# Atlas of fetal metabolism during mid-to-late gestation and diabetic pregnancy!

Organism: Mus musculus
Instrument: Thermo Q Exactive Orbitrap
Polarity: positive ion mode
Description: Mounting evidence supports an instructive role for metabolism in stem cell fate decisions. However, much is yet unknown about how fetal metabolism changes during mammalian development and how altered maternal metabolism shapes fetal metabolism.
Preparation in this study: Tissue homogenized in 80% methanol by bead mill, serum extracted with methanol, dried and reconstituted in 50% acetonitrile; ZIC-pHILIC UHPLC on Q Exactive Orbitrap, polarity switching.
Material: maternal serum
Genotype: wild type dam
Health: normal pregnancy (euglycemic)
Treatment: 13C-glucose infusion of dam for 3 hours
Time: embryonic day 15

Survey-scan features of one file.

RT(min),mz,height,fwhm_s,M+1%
6.57,262.1277,3.9e4,19,-
6.57,294.9226,3.7e4,12,-
6.57,174.0327,3.7e4,59,-
6.57,973.8148,3.5e4,30,-
6.57,757.0132,3.1e4,12,-
6.57,191.1101,2.3e4,109,-
6.62,102.1279,2.6e5,21,-
6.62,176.1276,2.1e5,24,-
6.62,199.0360,1.4e5,24,-
6.62,313.9821,1.1e5,12,-
6.62,210.0613,1.0e5,15,-
6.62,168.0763,9.8e4,21,-
6.62,220.0809,7.6e4,18,-
6.62,247.0569,5.8e4,24,-
6.62,318.9376,5.4e4,18,-
6.62,238.0914,4.6e4,18,-
6.62,170.0324,3.7e4,12,-
6.62,322.1056,3.6e4,12,-
6.62,334.1384,3.4e4,21,-
6.62,192.0861,3.3e4,15,-
6.62,272.1330,3.2e4,15,-
6.62,190.0492,2.9e4,22,-
6.62,246.1328,2.7e4,105,-
6.67,176.0773,3.0e5,12,-
6.67,122.0268,2.6e5,21,-
6.67,116.0455,2.1e5,12,-
6.67,212.0114,1.9e5,15,-
6.67,189.1059,1.8e5,15,-
6.67,198.0237,1.5e5,12,-
6.67,198.0679,1.4e5,12,-
6.67,669.1774,1.4e5,24,42
6.67,198.1276,1.3e5,18,-
6.67,228.1070,1.3e5,15,-
6.67,264.1071,1.3e5,24,-
6.67,165.0753,1.2e5,12,-
6.67,301.0734,1.2e5,15,-
6.67,198.0866,1.1e5,12,-
6.67,76.0398,1.1e5,21,-
6.67,256.1016,8.9e4,12,-
6.67,198.1720,8.9e4,21,-
